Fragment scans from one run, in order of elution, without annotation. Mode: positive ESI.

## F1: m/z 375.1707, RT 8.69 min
++++ > 70 % at m/z 319.1083.
+++ 30–70 % at m/z 375.1708,263.0457.

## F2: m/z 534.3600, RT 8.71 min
++++ > 70 % at m/z 433.2387.
+++ 30–70 % at m/z 489.3016,377.1765,432.2356,376.1740,534.3591.
++ 10–30 % at m/z 474.8692.
+ ≤ 10 % at m/z 488.2981,492.8777,375.1707,347.9196,431.2381.

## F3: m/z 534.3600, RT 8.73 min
++++ > 70 % at m/z 489.2926.
+++ 30–70 % at m/z 488.3393.
++ 10–30 % at m/z 433.2079,432.2498.
+ ≤ 10 % at m/z 490.1048.

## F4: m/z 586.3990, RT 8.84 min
++++ > 70 % at m/z 487.3003.
+++ 30–70 % at m/z 526.1275,569.3613.
++ 10–30 % at m/z 568.2313,523.2513,541.4445,545.2411,431.2784.
+ ≤ 10 % at m/z 527.3239,353.9386,502.1417,488.3887,540.7315,515.3491,556.3116.

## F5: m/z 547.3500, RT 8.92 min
++++ > 70 % at m/z 530.3857,529.3408.
+++ 30–70 % at m/z 502.3976,487.3602.
++ 10–30 % at m/z 362.3885,515.2715,488.3194,448.2946,447.3160,489.3375,455.1619.
+ ≤ 10 % at m/z 361.3377,441.2628,491.2003,442.3899,336.3099,341.0647,449.5186,431.2509,504.4124.

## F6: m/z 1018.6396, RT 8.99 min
++++ > 70 % at m/z 531.3817.
+++ 30–70 % at m/z 1000.4419,532.4551,931.6570,882.2706,959.3374,878.6174.
++ 10–30 % at m/z 1001.4972,894.1635,706.1477,983.1898,974.9958,921.5117,908.1478,872.7711,936.4917,856.6102,865.3239,595.5456,831.6737,515.2893,598.4532.

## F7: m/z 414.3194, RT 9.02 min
++++ > 70 % at m/z 369.1694.
+++ 30–70 % at m/z 211.1313.
++ 10–30 % at m/z 355.2389,145.0141,193.1223.
+ ≤ 10 % at m/z 217.1410,337.1777,351.2623,397.3322,235.1393,123.0483,111.1254,137.1336.

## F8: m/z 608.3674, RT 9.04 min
++++ > 70 % at m/z 590.3491.
+++ 30–70 % at m/z 563.1360,591.3309,423.3847,552.3751,553.2820,510.4468.
++ 10–30 % at m/z 487.1578,564.4991,569.6102,527.2945,503.2245,453.3338,507.2209,567.1696,589.5144,551.4411,548.3473,592.1063,580.4899,573.9686,471.8793.

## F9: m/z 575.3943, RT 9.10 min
++++ > 70 % at m/z 488.3455,530.4776.
+++ 30–70 % at m/z 557.4543.
++ 10–30 % at m/z 487.3264,533.3165,567.0203,501.3830,432.3242,404.2339,529.4678.
+ ≤ 10 % at m/z 517.5123,531.5993,321.1576,461.0551,460.2355,490.2057,540.3071,512.3398,453.6927,454.3983,431.2334,505.3498.

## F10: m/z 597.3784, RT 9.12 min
++++ > 70 % at m/z 579.2703.
+++ 30–70 % at m/z 541.1536,539.9122,552.3815,534.3290,443.0674,449.1241,523.0907,580.2982.
++ 10–30 % at m/z 537.9761,509.2436,537.1545,356.2035,412.4430,379.3512,393.2427,515.0677,516.2131,481.3105,555.3419,469.0627,373.0927.

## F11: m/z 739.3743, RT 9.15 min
++++ > 70 % at m/z 641.5545,554.4451.
+++ 30–70 % at m/z 721.5317,531.2843,707.4967.
++ 10–30 % at m/z 694.1345,437.2891,378.2750,341.4146,713.4843,636.1462,575.9857,696.7737,477.1635,545.3867,676.4152,694.8064,667.2955,294.2022,647.4197,347.3306,623.6110.

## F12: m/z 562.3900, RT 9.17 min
++++ > 70 % at m/z 487.4125.
+++ 30–70 % at m/z 517.3690.
++ 10–30 % at m/z 544.3677,545.3007,475.3485.
+ ≤ 10 % at m/z 499.2373,489.3393,502.1003,486.4750,504.3226,526.2776,518.3398,421.4594,493.2970,407.3991,480.4258,327.3148,485.3176,462.2461,481.4003.

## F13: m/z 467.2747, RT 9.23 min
++++ > 70 % at m/z 449.2844.
++ 10–30 % at m/z 450.1426,422.3673,404.2923,431.2941.
+ ≤ 10 % at m/z 411.1476,407.2198,467.2746,382.0191,389.2487,326.3984.

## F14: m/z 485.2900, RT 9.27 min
++++ > 70 % at m/z 468.3560.
+++ 30–70 % at m/z 396.2453,359.2542,467.3578,429.2991,440.4019.
++ 10–30 % at m/z 449.3100,423.1680,422.0954,425.1204,427.3333,305.3432.
+ ≤ 10 % at m/z 411.2756,400.1315,325.2117,355.3069,437.9998,346.1953,366.3292,384.0619,450.3318,342.2307.

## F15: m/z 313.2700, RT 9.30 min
++++ > 70 % at m/z 205.0264,239.1481.
+++ 30–70 % at m/z 257.2733,295.2348,253.2072,271.2629.
++ 10–30 % at m/z 183.1207,109.1011,281.2786,149.0448,137.1311,123.1235,277.2006.
+ ≤ 10 % at m/z 241.0139,237.2064,267.2874,201.1143,296.2780,129.1432,225.2850,263.2661,121.0825.

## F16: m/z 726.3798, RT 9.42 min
++++ > 70 % at m/z 690.2036,708.5981,634.2848,707.9803,709.3333.
+++ 30–70 % at m/z 541.4604,628.6420,726.3861,666.1183,681.4421,688.3589,632.5642,460.4090,610.4026,668.3970,386.6545,627.3442,717.4385.
++ 10–30 % at m/z 670.3645,678.4404,608.3645,640.8873.

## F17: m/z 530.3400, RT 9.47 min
++++ > 70 % at m/z 467.2321,485.2651.
+++ 30–70 % at m/z 449.2554.
++ 10–30 % at m/z 438.1862,313.2108.
+ ≤ 10 % at m/z 512.2935,467.8771.

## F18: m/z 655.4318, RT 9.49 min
++++ > 70 % at m/z 599.3561.
++ 10–30 % at m/z 545.4495,470.4593,637.4711,543.2498,597.4454.
+ ≤ 10 % at m/z 461.3489,371.4084,600.4095,598.4656,583.3724.

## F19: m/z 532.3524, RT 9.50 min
++++ > 70 % at m/z 375.1703,431.2328.
++ 10–30 % at m/z 487.2948.
+ ≤ 10 % at m/z 532.3525.

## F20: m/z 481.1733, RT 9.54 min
++++ > 70 % at m/z 425.1105.
+++ 30–70 % at m/z 195.0406,481.1732.
++ 10–30 % at m/z 369.1808,369.0483,313.1183.
+ ≤ 10 % at m/z 165.0303,181.0252.

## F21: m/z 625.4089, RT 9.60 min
++++ > 70 % at m/z 440.3816.
+++ 30–70 % at m/z 607.4811.
++ 10–30 % at m/z 608.2724,565.0445,339.3634,569.3934,606.7478,532.1348.
+ ≤ 10 % at m/z 541.2947,580.4232,567.3055,370.0986,562.4130,582.3057,362.9017,296.2162,449.4963,481.2732,504.2433,539.7015,551.3034,222.1217.

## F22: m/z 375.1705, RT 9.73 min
++++ > 70 % at m/z 319.1084.
+++ 30–70 % at m/z 375.1708,263.0457.

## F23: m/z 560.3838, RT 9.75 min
++++ > 70 % at m/z 542.4573.
+++ 30–70 % at m/z 543.4269,487.3993.
++ 10–30 % at m/z 488.1379,461.2713,552.0014,514.8755,123.0694,479.7255,497.5836,496.9464,486.3326,558.2171,515.6524,382.2812,388.3323,431.3600,439.3048,430.4105,419.9461,447.3998,322.0841.

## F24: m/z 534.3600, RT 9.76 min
++++ > 70 % at m/z 377.1766,433.2391,376.1740.
+++ 30–70 % at m/z 432.2356,489.3012.
++ 10–30 % at m/z 474.8687,375.1700.
+ ≤ 10 % at m/z 534.3574,431.2260,488.3007,492.8821,288.9062,347.9268.

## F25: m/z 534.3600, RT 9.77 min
++++ > 70 % at m/z 489.3015.
+++ 30–70 % at m/z 488.3398.
++ 10–30 % at m/z 433.2642,432.2631.
+ ≤ 10 % at m/z 489.9448.

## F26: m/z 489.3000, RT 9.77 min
++++ > 70 % at m/z 377.1764.
+++ 30–70 % at m/z 376.1734,321.1143,320.1115.
++ 10–30 % at m/z 176.9912,319.1076.
+ ≤ 10 % at m/z 313.2725,375.1719,264.0500,265.0528,263.0472,433.2356.

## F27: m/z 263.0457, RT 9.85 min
++++ > 70 % at m/z 245.1880.
++ 10–30 % at m/z 217.1834,207.1292,221.1355,189.2157,231.1929,175.1678,203.1131.
+ ≤ 10 % at m/z 205.0860,179.1346,235.1945,149.1341,167.1051,183.0531,153.1716,135.9470,216.2271,187.1147,121.1315,123.1356.

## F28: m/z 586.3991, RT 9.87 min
++++ > 70 % at m/z 487.3240.
++ 10–30 % at m/z 569.5472,568.4545,526.3847,523.4302.
+ ≤ 10 % at m/z 431.3182,505.3293,545.3116,488.4694,527.3772,541.4674,387.3857,525.4174.

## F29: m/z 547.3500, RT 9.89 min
++++ > 70 % at m/z 106.0493,375.1611.
+++ 30–70 % at m/z 455.1797,165.0901,193.2307,295.9659,125.8654,111.1105,319.3621,421.5029,323.1296,465.1604,177.0274,304.3729.

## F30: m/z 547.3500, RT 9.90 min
++++ > 70 % at m/z 530.3800,529.3098.
+++ 30–70 % at m/z 502.2899,362.2360.
++ 10–30 % at m/z 487.3097,442.3183.
+ ≤ 10 % at m/z 501.3856,515.3045,455.2380,488.3086,491.1960,538.1884,361.4182,375.3689,460.2983,489.3372,473.2490.

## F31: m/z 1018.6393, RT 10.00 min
++++ > 70 % at m/z 531.3436,931.5530.
+++ 30–70 % at m/z 878.7919,736.1277,532.3802,984.3657,824.4043,944.5081.
++ 10–30 % at m/z 958.4999,896.8024,962.3082,813.1945,887.4508,960.7397,974.4645,850.4261,581.0839,811.5908,900.6993,927.3898,1000.6038,987.8741.

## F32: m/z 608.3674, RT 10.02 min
++++ > 70 % at m/z 590.3500,591.3030.
+++ 30–70 % at m/z 510.4644,516.2857,423.3936,503.2867.
++ 10–30 % at m/z 545.4044,563.3096,553.2825,433.3367,512.2529,591.9657,509.4008,297.1868.
+ ≤ 10 % at m/z 329.1560,155.0997,517.2620,535.1666,523.5192,492.2997,564.1475,337.3187.

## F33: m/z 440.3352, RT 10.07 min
++++ > 70 % at m/z 440.3389.
+++ 30–70 % at m/z 423.3135.
++ 10–30 % at m/z 219.1540,395.3076,422.2059,243.1917,145.0662,381.2769.
+ ≤ 10 % at m/z 363.2502,377.1719,237.1448,279.2807,261.2485,382.2354,137.0907,135.1086,177.1579,163.1170,405.3941,149.0322,217.2433,123.1044.

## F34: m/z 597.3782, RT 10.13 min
++++ > 70 % at m/z 541.3508,579.4987.
+++ 30–70 % at m/z 580.2651,552.3167,535.6675,536.9388,534.5388,509.3303,538.2269.
++ 10–30 % at m/z 497.4853,578.7219,561.5355,379.2058,477.8889,288.2807,554.2739,565.4615,496.3238,454.5021,193.1814,500.3034,504.3225.

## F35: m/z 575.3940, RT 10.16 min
++++ > 70 % at m/z 530.4727,488.3484.
+++ 30–70 % at m/z 557.4949,490.4157,390.3500,517.2631,487.2793.
++ 10–30 % at m/z 529.8726,431.2983,519.2502,477.2880,494.3906,539.3270,470.2344,567.0143,512.4225,533.6395,385.2400,313.2989,515.5229,403.2220,495.4459.

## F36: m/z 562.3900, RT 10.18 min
++++ > 70 % at m/z 517.3181,487.4315.
+++ 30–70 % at m/z 544.4186,545.3429.
++ 10–30 % at m/z 499.4250,437.4993,449.1522,504.3505,464.4678,553.5029,489.4984.
+ ≤ 10 % at m/z 431.2892,475.3221,367.2347,488.3531,526.1301,471.2226,341.3257,518.4763,507.2602,457.4135,486.8040.

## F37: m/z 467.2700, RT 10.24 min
++++ > 70 % at m/z 449.2746.
+++ 30–70 % at m/z 450.2159.
++ 10–30 % at m/z 421.2563,411.1922,422.3226.
+ ≤ 10 % at m/z 313.2206,409.4186,450.9978,458.8729,391.4508,431.3167,184.0412,404.1950.

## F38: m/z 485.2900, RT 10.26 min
++++ > 70 % at m/z 429.2146,148.9974,375.1525,133.0869.
+++ 30–70 % at m/z 482.2799,241.8177,472.2062,183.8554,212.9449,199.9996,190.9048,306.7477,431.2012,350.3986,127.9280,342.6871,424.9198.

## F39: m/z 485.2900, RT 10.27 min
++++ > 70 % at m/z 468.4568.
+++ 30–70 % at m/z 467.3178,429.3021.
++ 10–30 % at m/z 359.1851,422.2984,476.8957,440.3117,425.2892,419.4079.
+ ≤ 10 % at m/z 373.2319,369.2025,246.2270,346.2610,441.2511,447.1874,337.2004.

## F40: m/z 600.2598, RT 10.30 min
++++ > 70 % at m/z 395.1002,451.1625,331.1292.
+++ 30–70 % at m/z 387.1917,433.1522,377.0899.
++ 10–30 % at m/z 544.1750,339.0376.
+ ≤ 10 % at m/z 488.1126,165.0303,369.1820,321.0263,231.0789,558.2291.

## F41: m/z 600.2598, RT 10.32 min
++++ > 70 % at m/z 451.1827.
++ 10–30 % at m/z 555.0986,583.5294.

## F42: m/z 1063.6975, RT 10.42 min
++++ > 70 % at m/z 1045.4955,707.3792.
+++ 30–70 % at m/z 531.3685,733.3618,1046.3595,1027.5668,585.0039,977.9833,997.5421,988.3008,555.5183,475.3625,902.7385.
++ 10–30 % at m/z 580.2299,905.8883,989.7255,577.5547,878.7648,855.7633,915.8423,779.3103,914.1287.

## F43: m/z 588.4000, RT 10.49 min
++++ > 70 % at m/z 543.2504.
+++ 30–70 % at m/z 531.1696,570.3927,525.3393,530.2587,529.2825,571.5001.
++ 10–30 % at m/z 488.3587,489.2962,507.3069,487.3974,528.4675,533.1485,532.3292,444.3329,545.3016,544.3555,482.2839,579.4020,526.4808,388.2221,557.5928.

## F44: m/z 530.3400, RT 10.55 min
++++ > 70 % at m/z 313.2728.
+++ 30–70 % at m/z 438.2064.
++ 10–30 % at m/z 198.9734.
+ ≤ 10 % at m/z 300.9081,155.0097,437.2034,449.2644.

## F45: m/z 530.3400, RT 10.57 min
++++ > 70 % at m/z 467.2616,485.3026.
+++ 30–70 % at m/z 449.2767.
++ 10–30 % at m/z 438.2443.
+ ≤ 10 % at m/z 313.2904,512.3558.

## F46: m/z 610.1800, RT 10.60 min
++++ > 70 % at m/z 285.0083,355.0681.
+++ 30–70 % at m/z 221.0832,149.0441,299.0607,281.0499.
++ 10–30 % at m/z 400.9828,239.0938,344.9745,418.9933,266.9984,167.0546.
+ ≤ 10 % at m/z 225.0422,415.0336,268.9772.

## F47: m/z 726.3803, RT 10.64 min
++++ > 70 % at m/z 664.2827.
+++ 30–70 % at m/z 541.4789,708.5778.
++ 10–30 % at m/z 667.3939,665.1902,628.5240,606.3797,665.9824,709.6047,423.4627,652.5547,639.4128,634.2209,683.1807,217.9914,397.0483,691.3379.
+ ≤ 10 % at m/z 707.0277,276.8893,363.3338,690.4857,249.1035.

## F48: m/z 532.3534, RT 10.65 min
++++ > 70 % at m/z 375.1706,431.2330.
++ 10–30 % at m/z 487.2951.
+ ≤ 10 % at m/z 532.3532,319.1087.

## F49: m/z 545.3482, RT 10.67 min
++++ > 70 % at m/z 453.2278.
+++ 30–70 % at m/z 471.1426,486.2547,527.2611,482.5698.
++ 10–30 % at m/z 469.2939,500.4486,509.4344,515.3489,214.9875,502.0320,528.4904,360.1081,279.1186,449.1850,307.0153,346.4182,489.3188,319.2886,536.9130,318.2184,338.9317.

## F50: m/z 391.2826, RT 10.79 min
++++ > 70 % at m/z 148.9483,279.0646.
+++ 30–70 % at m/z 113.1354.
++ 10–30 % at m/z 261.0080,166.9916,71.0802.
+ ≤ 10 % at m/z 373.2737,279.7152.

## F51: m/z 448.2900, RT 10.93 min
++++ > 70 % at m/z 403.1834.
+++ 30–70 % at m/z 313.2744.
++ 10–30 % at m/z 329.1340.
+ ≤ 10 % at m/z 393.0754.

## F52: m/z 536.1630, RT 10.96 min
++++ > 70 % at m/z 299.0604,281.0498.
+++ 30–70 % at m/z 149.0441,344.9745.
++ 10–30 % at m/z 415.0347,167.0546,359.0272,221.0831.
+ ≤ 10 % at m/z 341.0164,223.0625,326.9637,225.0419,239.0939.

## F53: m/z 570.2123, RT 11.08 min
++++ > 70 % at m/z 552.3400,385.3058,553.3978.
+++ 30–70 % at m/z 449.1920.
++ 10–30 % at m/z 525.5065,507.3282.
+ ≤ 10 % at m/z 465.4052,483.3768,293.3003,311.3357,208.2250,386.0584,245.1491,489.4294.

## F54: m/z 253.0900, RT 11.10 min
++++ > 70 % at m/z 235.1789.
+++ 30–70 % at m/z 211.0874.
++ 10–30 % at m/z 195.0201,207.2083,217.1824.
+ ≤ 10 % at m/z 193.0778,197.2082,169.1258,151.1360,123.1393,176.9907.

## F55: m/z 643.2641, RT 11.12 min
++++ > 70 % at m/z 539.2195.
+++ 30–70 % at m/z 481.1628.
++ 10–30 % at m/z 585.2875.
+ ≤ 10 % at m/z 597.4199,598.3383.

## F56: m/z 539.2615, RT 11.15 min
++++ > 70 % at m/z 522.2029.
+++ 30–70 % at m/z 506.2553.
++ 10–30 % at m/z 521.5703.
+ ≤ 10 % at m/z 449.2439,284.1500,274.9376,283.0298,282.1564,505.6132,520.7041,494.4077.

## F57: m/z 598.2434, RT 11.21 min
++++ > 70 % at m/z 449.1334.
++ 10–30 % at m/z 494.2371,553.2053.

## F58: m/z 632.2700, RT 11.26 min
++++ > 70 % at m/z 425.1107.
+++ 30–70 % at m/z 481.1731,195.0408.
++ 10–30 % at m/z 369.1813,427.1161.
+ ≤ 10 % at m/z 369.0485,313.1182,165.0303,426.1147,483.1788,128.0703.

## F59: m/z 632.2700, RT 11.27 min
++++ > 70 % at m/z 481.2263.
+++ 30–70 % at m/z 587.2117.
++ 10–30 % at m/z 483.2341.
+ ≤ 10 % at m/z 482.2346.

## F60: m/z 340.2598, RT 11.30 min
++++ > 70 % at m/z 322.3366.
+++ 30–70 % at m/z 323.2415,295.0457.
++ 10–30 % at m/z 281.0635,284.1601,277.2369,298.1544,211.2148,304.1162,263.2703,305.2134,266.2245,265.2799,280.0140.
+ ≤ 10 % at m/z 325.0998,299.1046,295.9680,199.2036,312.1956,291.8470,279.1995,198.1561.

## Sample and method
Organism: Mus musculus
Acquired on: LTQ Orbitrap Velos
Preparation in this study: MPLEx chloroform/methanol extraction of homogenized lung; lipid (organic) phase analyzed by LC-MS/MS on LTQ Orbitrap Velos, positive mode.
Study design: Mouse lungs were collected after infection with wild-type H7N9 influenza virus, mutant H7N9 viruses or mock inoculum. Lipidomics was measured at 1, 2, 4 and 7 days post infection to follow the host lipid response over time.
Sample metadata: method: lipidomics LC-MS/MS positive mode, LTQ Orbitrap Velos; time: 4 days; material: lung
Dataset: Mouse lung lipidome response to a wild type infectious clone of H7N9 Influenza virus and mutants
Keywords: omics, lipidomics, H7N9
